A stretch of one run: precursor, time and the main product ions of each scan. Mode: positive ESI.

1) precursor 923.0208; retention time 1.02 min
229.9245 21
236.9593 26
246.9262 16
247.9328 62
250.9136 34
299.9272 37
319.9391 37
321.9349 29
453.9479 18
565.9574 27
677.9755 56
678.9706 16
789.9883 59
923.0087 100

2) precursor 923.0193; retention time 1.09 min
229.9190 17
247.9348 41
248.9185 17
250.9120 29
299.9319 14
319.9363 27
320.9330 12
321.9295 53
341.9365 14
431.9491 15
451.9397 19
454.9340 13
565.9598 28
677.9736 55
678.9712 13
789.9868 75
790.9885 12
923.0113 100

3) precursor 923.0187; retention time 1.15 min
229.9230 14
245.9393 22
247.9357 35
250.9114 31
259.9356 15
299.9298 15
319.9363 31
321.9321 59
341.9392 32
433.9408 14
453.9506 21
543.9596 15
565.9683 26
657.9776 12
677.9741 44
678.9724 15
789.9854 86
923.0087 100

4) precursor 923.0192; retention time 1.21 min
229.9230 12
246.9225 16
247.9331 47
248.9231 15
250.9110 23
259.9395 12
265.9391 14
299.9280 14
319.9298 18
321.9325 51
431.9516 15
433.9416 16
451.9552 13
453.9451 12
565.9642 24
677.9752 53
789.9895 67
923.0112 100

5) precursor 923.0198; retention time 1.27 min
236.9589 13
245.9364 20
247.9362 40
248.9186 16
250.9124 18
299.9311 12
319.9353 29
321.9306 36
341.9372 15
342.9198 12
431.9478 13
433.9403 20
453.9521 23
543.9586 14
565.9601 38
677.9753 34
789.9899 61
923.0120 100

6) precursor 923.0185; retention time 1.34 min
229.9220 12
245.9359 14
247.9333 32
248.9196 21
250.9174 17
299.9286 18
319.9341 19
320.9165 12
321.9310 42
339.9396 13
451.9481 11
453.9472 12
565.9587 34
677.9770 29
678.9730 13
789.9882 62
790.9882 13
923.0128 100

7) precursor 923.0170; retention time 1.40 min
229.9207 27
247.9316 37
250.9140 17
299.9291 15
319.9317 37
321.9298 58
339.9372 15
341.9342 13
411.9382 13
433.9420 12
453.9473 19
543.9596 14
565.9630 25
677.9758 39
678.9658 14
789.9897 63
790.9986 17
923.0136 100

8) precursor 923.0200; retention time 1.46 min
229.9244 18
245.9365 16
246.9250 17
247.9354 52
250.9156 23
299.9319 19
319.9342 32
321.9290 52
339.9454 25
341.9322 17
451.9495 16
453.9465 20
545.9525 17
565.9631 43
677.9758 50
789.9902 67
790.9823 17
923.0108 100

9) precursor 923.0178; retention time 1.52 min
229.9248 12
245.9368 17
246.9197 14
247.9357 40
249.9260 16
250.9084 22
299.9273 20
319.9335 20
320.9261 14
321.9300 31
339.9432 19
341.9403 17
545.9477 18
565.9610 34
677.9774 49
789.9877 66
790.9948 14
923.0075 100

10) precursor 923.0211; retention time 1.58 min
229.9241 9
245.9328 11
247.9332 22
248.9186 16
249.9212 10
250.9138 25
259.9344 10
299.9281 15
319.9339 41
321.9295 56
431.9416 13
433.9417 12
453.9497 19
565.9591 27
677.9753 31
789.9874 78
790.9955 15
923.0117 100

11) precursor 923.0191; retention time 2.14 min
227.9251 13
229.9229 19
246.9172 12
247.9349 24
248.9194 21
250.9145 23
299.9260 16
319.9341 27
321.9335 46
341.9328 13
431.9517 13
433.9431 14
545.9518 11
565.9648 24
677.9744 43
789.9861 61
790.9933 19
923.0109 100

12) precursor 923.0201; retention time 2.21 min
245.9362 12
247.9333 26
250.9129 13
299.9283 18
319.9316 21
320.9157 11
321.9276 30
339.9399 13
341.9365 9
431.9517 12
433.9341 9
453.9458 10
565.9619 23
657.9724 9
677.9772 38
789.9881 58
791.0042 8
923.0129 100

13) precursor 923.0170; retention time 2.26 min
229.9197 11
247.9350 29
248.9185 19
250.9133 30
299.9303 16
319.9348 28
320.9148 14
321.9314 52
339.9438 11
433.9410 17
451.9561 12
453.9471 18
565.9596 22
677.9739 42
678.9772 11
789.9875 46
790.9804 21
923.0135 100

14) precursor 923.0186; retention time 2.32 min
229.9210 23
245.9394 14
246.9263 20
247.9341 35
249.9351 14
250.9115 23
299.9300 22
319.9326 39
321.9305 54
341.9360 22
342.9224 14
433.9437 28
453.9543 17
565.9630 39
657.9705 13
677.9726 61
789.9908 65
923.0140 100

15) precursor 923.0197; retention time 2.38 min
227.9248 19
229.9221 33
245.9348 19
247.9319 48
248.9170 21
250.9139 28
299.9280 24
319.9360 39
321.9294 51
341.9334 19
360.9233 14
433.9422 15
453.9451 17
543.9579 17
565.9647 29
677.9716 85
789.9908 66
923.0135 100

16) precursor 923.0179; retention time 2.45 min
229.9221 31
247.9332 46
248.9202 12
250.9138 25
299.9269 15
319.9362 21
321.9296 50
339.9416 10
431.9498 23
433.9499 10
451.9553 12
545.9522 14
565.9630 21
655.9757 12
677.9813 36
678.9786 12
789.9904 58
923.0112 100

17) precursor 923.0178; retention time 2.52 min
229.9252 16
245.9388 10
247.9319 36
250.9155 20
265.9453 10
319.9338 14
320.9245 13
321.9313 43
339.9445 17
431.9482 12
433.9433 11
451.9449 13
543.9598 10
565.9603 23
657.9670 9
677.9772 37
789.9931 67
923.0097 100

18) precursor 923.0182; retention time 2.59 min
227.9209 12
229.9237 19
245.9371 17
247.9375 44
248.9200 26
250.9143 22
319.9311 19
321.9301 49
341.9307 13
433.9526 13
453.9517 15
454.9401 16
565.9625 14
566.9570 14
677.9774 31
678.9679 13
789.9893 73
923.0121 100

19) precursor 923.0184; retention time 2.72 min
229.9205 12
245.9395 16
247.9374 23
248.9171 9
250.9113 20
299.9296 14
319.9358 25
320.9116 10
321.9295 44
339.9399 9
342.9245 12
431.9454 12
565.9625 14
677.9762 34
678.9723 10
789.9908 45
790.9803 11
923.0116 100

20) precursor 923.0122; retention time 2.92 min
229.9201 18
236.9640 10
245.9358 14
247.9352 26
250.9175 28
299.9303 19
317.9362 10
319.9362 18
320.9248 11
321.9301 45
451.9572 11
488.2933 17
565.9641 42
677.9683 43
678.9742 14
789.9889 78
791.0083 11
923.0144 100

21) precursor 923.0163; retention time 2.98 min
236.9592 15
246.9221 18
247.9323 28
248.9176 21
250.9162 19
299.9286 15
319.9333 16
320.9170 22
321.9319 48
341.9354 13
451.9505 17
453.9473 18
488.2975 18
565.9629 16
657.9753 18
677.9753 33
789.9841 69
923.0111 100

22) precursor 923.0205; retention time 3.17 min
245.9373 19
247.9323 29
248.9180 14
250.9127 22
299.9277 16
317.9434 15
319.9368 22
321.9318 59
339.9449 14
433.9397 13
451.9508 19
543.9570 13
565.9575 21
677.9799 65
678.9689 17
789.9923 80
790.9976 18
923.0153 100

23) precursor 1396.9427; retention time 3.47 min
209.1319 2
227.1465 2
319.2405 8
337.2533 34
338.2552 8
412.2848 100
413.2866 30
414.2887 3
430.2953 64
431.2975 16
432.3067 3
448.3033 31
449.3086 10
450.3098 3
466.3151 30
467.3200 6

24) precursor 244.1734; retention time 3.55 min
158.0549 7
159.0651 100
160.0689 9
162.0504 4
172.0732 65
173.0799 13
184.0710 3
186.0922 5
244.1707 73

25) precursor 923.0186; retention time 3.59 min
229.9246 25
245.9422 25
247.9342 22
249.9272 13
250.9161 15
299.9330 19
319.9355 41
321.9319 39
339.9446 14
433.9428 20
451.9460 17
453.9495 15
565.9673 28
677.9729 44
678.9761 14
789.9889 73
790.9989 16
923.0162 100

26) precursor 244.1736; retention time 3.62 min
130.0607 6
144.0431 2
145.0527 2
158.0574 8
159.0650 100
160.0711 11
162.0539 3
172.0740 65
173.0807 11
184.0759 4
185.0809 2
186.0894 3
244.1705 50

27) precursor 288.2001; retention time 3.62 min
156.0732 5
158.0579 9
159.0644 100
160.0706 21
172.0726 57
173.0779 12
183.0657 27
184.0736 75
185.0818 16
186.0882 9
196.0731 10
198.0901 32
199.0919 10
200.1009 5
212.1083 6
270.1854 83
271.1873 12
286.1808 9

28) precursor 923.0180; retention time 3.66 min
229.9210 30
247.9317 32
250.9133 17
299.9305 43
319.9341 25
320.9269 20
321.9289 60
339.9485 21
341.9361 16
342.9238 18
433.9471 23
453.9484 22
543.9630 15
545.9523 19
565.9661 24
677.9765 60
789.9855 69
923.0068 100

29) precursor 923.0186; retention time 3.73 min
229.9207 20
247.9343 28
250.9103 24
256.9676 11
259.9337 11
299.9276 13
319.9302 27
320.9158 12
321.9323 46
339.9423 12
451.9483 9
453.9445 15
543.9599 12
545.9583 12
677.9767 40
678.9734 11
789.9914 52
923.0082 100

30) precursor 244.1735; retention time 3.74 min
130.0603 4
144.0439 3
158.0578 5
159.0658 100
160.0697 10
161.0753 2
162.0531 6
172.0743 51
173.0802 10
184.0747 4
186.0872 2
244.1711 59

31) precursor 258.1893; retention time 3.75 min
158.0582 5
159.0651 77
160.0669 5
172.0755 42
173.0806 12
258.1880 100

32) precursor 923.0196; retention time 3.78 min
229.9212 14
246.9214 12
247.9359 33
250.9151 22
299.9261 15
317.9333 12
319.9343 17
320.9220 16
321.9303 45
339.9418 16
411.9485 12
433.9420 14
453.9453 20
565.9604 38
677.9762 47
678.9746 12
789.9841 73
923.0115 100

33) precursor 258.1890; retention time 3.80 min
130.0621 5
158.0555 8
159.0652 79
160.0663 12
162.0546 5
172.0743 61
173.0783 11
186.0919 6
258.1860 100

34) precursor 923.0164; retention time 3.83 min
227.9247 13
229.9225 15
246.9229 11
247.9356 48
248.9197 12
250.9112 20
298.9221 11
299.9266 19
317.9423 25
319.9339 19
320.9224 16
321.9284 36
342.9184 10
453.9447 16
565.9633 15
677.9745 70
789.9881 64
923.0146 100

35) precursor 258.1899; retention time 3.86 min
130.0613 3
158.0592 9
159.0653 92
160.0697 7
162.0528 2
172.0740 83
173.0802 9
184.0776 3
186.0894 3
258.1868 100

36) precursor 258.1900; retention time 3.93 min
130.0583 3
158.0574 6
159.0650 83
160.0708 8
162.0527 4
172.0741 59
173.0774 12
184.0711 4
186.0926 3
200.1089 2
258.1873 100

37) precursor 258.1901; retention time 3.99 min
130.0597 2
158.0578 7
159.0658 92
160.0682 10
162.0516 3
172.0740 68
173.0786 13
184.0693 2
186.0893 4
258.1880 100

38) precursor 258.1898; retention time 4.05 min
130.0630 6
144.0423 2
158.0565 9
159.0657 77
160.0703 11
162.0531 3
172.0742 67
173.0792 11
186.0903 4
187.0944 2
258.1882 100

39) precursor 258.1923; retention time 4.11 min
130.0611 5
158.0579 7
159.0659 100
160.0696 10
162.0515 4
172.0745 69
173.0787 13
186.0890 5

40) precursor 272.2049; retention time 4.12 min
130.0609 5
155.0656 2
158.0572 6
159.0651 69
160.0685 7
162.0516 3
167.0730 2
168.0752 2
172.0743 53
173.0781 12
183.0661 9
184.0743 18
185.0802 5
186.0893 7
198.0896 8
199.0951 3
270.1849 6
272.2020 100

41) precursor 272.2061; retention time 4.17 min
130.0613 3
158.0572 5
159.0653 72
160.0692 8
162.0527 3
172.0741 65
173.0791 9
183.0660 2
184.0737 8
185.0789 2
186.0901 5
198.0909 2
214.1229 1
272.2034 100

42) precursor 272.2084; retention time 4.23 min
130.0607 2
158.0578 5
159.0666 78
160.0704 9
162.0522 3
172.0753 55
173.0794 9
183.0675 5
184.0740 11
185.0799 2
186.0904 7
198.0921 5
270.1867 3
272.2048 100

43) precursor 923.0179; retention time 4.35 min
236.9634 18
245.9345 28
247.9362 38
248.9252 20
250.9101 29
320.9185 23
321.9322 51
341.9364 19
342.9254 20
451.9529 16
453.9522 33
545.9516 17
563.9628 26
565.9639 20
677.9780 63
789.9916 53
790.9960 19
923.0143 100

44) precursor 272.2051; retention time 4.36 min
130.0606 2
158.0577 5
159.0663 75
160.0692 7
162.0516 2
172.0747 59
173.0797 9
184.0747 2
186.0902 6
272.2035 100

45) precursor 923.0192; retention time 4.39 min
185.9459 23
229.9213 27
245.9420 19
247.9351 17
248.9204 33
250.9126 28
319.9328 31
321.9304 49
433.9445 20
565.9566 39
677.9844 47
789.9936 65
790.9893 23
923.0075 100

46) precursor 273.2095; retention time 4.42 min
130.0607 3
158.0579 7
159.0664 100
160.0704 12
162.0530 3
172.0746 74
173.0793 13
186.0903 8
273.2067 36

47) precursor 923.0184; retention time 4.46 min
236.9600 15
245.9367 15
247.9343 22
250.9140 22
319.9338 23
321.9296 38
339.9429 23
341.9349 27
453.9560 16
545.9603 17
565.9590 24
677.9772 73
678.9927 27
789.9956 77
923.0145 100

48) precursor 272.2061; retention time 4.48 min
130.0598 3
144.0466 1
158.0577 5
159.0661 68
160.0695 8
162.0526 3
172.0741 60
173.0783 10
184.0730 1
186.0904 5
272.2036 100

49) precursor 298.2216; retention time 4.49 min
145.0484 2
158.0559 4
159.0658 48
160.0703 5
162.0529 3
172.0742 100
173.0794 19
183.0679 3
184.0736 11
185.0805 3
186.0896 5
198.0904 6
199.0972 4
298.2174 23

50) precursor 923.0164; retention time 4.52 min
229.9238 24
245.9359 26
247.9325 42
248.9138 20
250.9156 50
299.9316 30
319.9310 24
321.9337 67
339.9392 18
342.9214 21
433.9467 16
453.9451 33
545.9603 17
565.9625 36
677.9774 57
789.9884 94
923.0094 100

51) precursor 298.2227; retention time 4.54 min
145.0494 2
158.0582 4
159.0656 58
160.0699 8
162.0523 2
172.0749 100
173.0796 20
183.0656 3
184.0737 10
185.0807 2
186.0911 4
198.0893 9
199.0950 2
200.1064 2

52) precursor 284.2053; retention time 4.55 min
144.0673 7
145.0472 6
154.0630 4
156.0789 4
158.0564 8
159.0658 93
160.0684 10
172.0741 100
173.0804 11
183.0670 16
184.0745 43
185.0793 10
186.0907 11
196.0727 5
198.0908 30
199.0929 6
284.2025 14

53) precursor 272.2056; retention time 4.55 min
158.0580 5
159.0650 70
160.0712 5
172.0722 68
173.0779 9
186.0873 4
272.2021 100

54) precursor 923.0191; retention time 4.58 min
229.9200 18
245.9368 19
247.9366 35
250.9130 17
319.9300 27
320.9165 26
321.9310 32
339.9388 21
342.9277 15
431.9427 22
433.9437 15
451.9569 13
565.9713 18
677.9722 58
789.9852 33
923.0151 100

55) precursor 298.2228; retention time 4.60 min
145.0505 2
158.0581 4
159.0656 50
160.0683 5
162.0524 4
172.0746 100
173.0794 17
183.0661 4
184.0738 9
185.0808 3
186.0889 5
198.0901 7
199.0971 3
212.1065 2

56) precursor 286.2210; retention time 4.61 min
130.0589 2
146.0543 2
158.0583 5
159.0652 52
160.0698 5
162.0548 4
172.0744 45
173.0776 11
184.0761 3
185.0822 2
186.0872 7
187.0971 1
200.1042 1
214.1196 2
284.2019 1
286.2185 100

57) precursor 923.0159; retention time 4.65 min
229.9230 19
245.9366 14
247.9330 26
248.9146 13
256.9670 11
299.9252 15
319.9342 14
321.9285 53
431.9475 15
433.9460 14
453.9487 18
565.9612 24
677.9741 37
678.9541 13
789.9919 48
923.0099 100

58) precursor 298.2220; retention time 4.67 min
158.0582 3
159.0658 52
160.0689 6
162.0517 3
172.0746 100
173.0796 16
183.0681 3
184.0742 9
185.0812 2
186.0898 5
198.0903 6
298.2188 38

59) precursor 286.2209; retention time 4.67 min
130.0593 1
158.0585 3
159.0654 47
160.0687 6
162.0538 1
172.0743 45
173.0784 7
174.0849 2
184.0750 1
186.0891 4
214.1228 1
228.1417 2
256.1674 1
286.2185 100

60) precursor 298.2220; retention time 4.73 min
158.0579 4
159.0653 54
160.0685 6
162.0540 3
172.0741 100
173.0793 18
174.0835 3
183.0681 4
184.0746 7
185.0795 3
186.0901 5
198.0895 5
200.1057 2

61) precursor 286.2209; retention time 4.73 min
158.0581 3
159.0660 50
160.0693 5
162.0529 2
172.0744 47
173.0783 8
174.0839 1
184.0745 2
186.0898 5
214.1218 1
228.1356 1
286.2188 100

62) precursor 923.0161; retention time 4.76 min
229.9168 21
236.9557 14
246.9227 15
247.9325 45
248.9208 18
250.9100 19
259.9347 17
299.9282 16
319.9338 35
321.9355 42
339.9457 16
341.9363 24
545.9534 18
565.9561 14
677.9797 46
789.9924 67
790.9996 16
923.0132 100

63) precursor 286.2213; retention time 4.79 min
158.0563 7
159.0633 52
160.0701 8
162.0520 3
172.0739 61
173.0780 7
186.0892 7
286.2175 100

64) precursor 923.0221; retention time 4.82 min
245.9322 17
247.9347 40
250.9148 17
299.9274 20
319.9370 33
320.9252 17
321.9330 67
342.9234 17
431.9413 17
433.9380 18
453.9491 19
545.9486 19
565.9557 34
677.9696 76
789.9899 100
923.0110 97

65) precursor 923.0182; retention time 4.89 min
229.9239 27
245.9416 25
247.9313 38
248.9153 18
250.9163 23
299.9319 22
319.9344 32
320.9184 20
321.9366 31
339.9453 18
341.9327 16
433.9505 17
454.9429 16
565.9622 15
677.9852 34
789.9879 66
790.9893 20
923.0108 100

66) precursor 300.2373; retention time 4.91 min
130.0627 2
144.0453 1
158.0565 3
159.0656 33
160.0696 5
161.0719 1
162.0503 1
172.0748 32
173.0791 7
174.0773 1
184.0745 5
185.0826 1
186.0884 3
187.0966 1
228.1379 1
242.1503 1
298.2215 2
300.2346 100

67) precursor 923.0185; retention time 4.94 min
229.9236 30
245.9427 16
247.9332 17
266.9314 15
319.9335 34
321.9298 52
322.2161 30
431.9511 19
454.9343 14
563.9612 14
565.9683 23
677.9737 46
789.9927 65
923.0109 100

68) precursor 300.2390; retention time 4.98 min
130.0610 1
158.0587 2
159.0662 28
160.0695 3
162.0535 1
172.0751 30
173.0791 6
186.0903 3
214.1228 1
228.1384 1
242.1527 1
300.2354 100

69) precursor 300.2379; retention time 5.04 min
130.0614 1
158.0580 2
159.0654 31
160.0692 4
172.0742 34
173.0787 5
184.0744 1
186.0892 3
187.0935 1
200.1061 1
214.1209 2
228.1370 1
242.1535 1
300.2344 100

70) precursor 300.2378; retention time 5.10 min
158.0554 2
159.0655 31
160.0693 4
162.0518 1
172.0743 34
173.0785 5
186.0901 3
187.0921 1
214.1239 2
228.1389 1
242.1542 1
300.2346 100

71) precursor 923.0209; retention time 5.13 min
229.9231 11
246.9212 11
247.9306 25
248.9188 10
250.9119 15
256.9740 10
299.9216 17
319.9337 11
321.9263 32
431.9427 10
453.9468 17
545.9542 11
565.9629 14
677.9803 27
789.9917 50
923.0085 100

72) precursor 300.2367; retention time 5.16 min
158.0567 4
159.0666 24
160.0704 4
172.0750 40
173.0795 6
186.0924 4
214.1230 3
300.2339 100

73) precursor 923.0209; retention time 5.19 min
232.9226 17
247.9321 37
250.9153 27
299.9239 16
321.9284 42
341.9248 19
342.9206 21
431.9462 15
451.9478 14
453.9412 22
563.9675 17
565.9598 26
677.9693 49
789.9891 54
790.9949 18
923.0088 100

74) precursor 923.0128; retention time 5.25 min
247.9346 25
248.9202 10
250.9124 23
299.9256 11
319.9375 18
321.9315 22
339.9427 16
342.9255 9
433.9494 14
453.9541 14
545.9534 9
565.9651 25
677.9818 27
789.9905 41
923.0093 100

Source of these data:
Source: Pseudoalteromonas
Mass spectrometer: micrOTOF-Q II
Sample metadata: collection: Technical University of Denmark
Title: Large Pseudoalteromonas v1
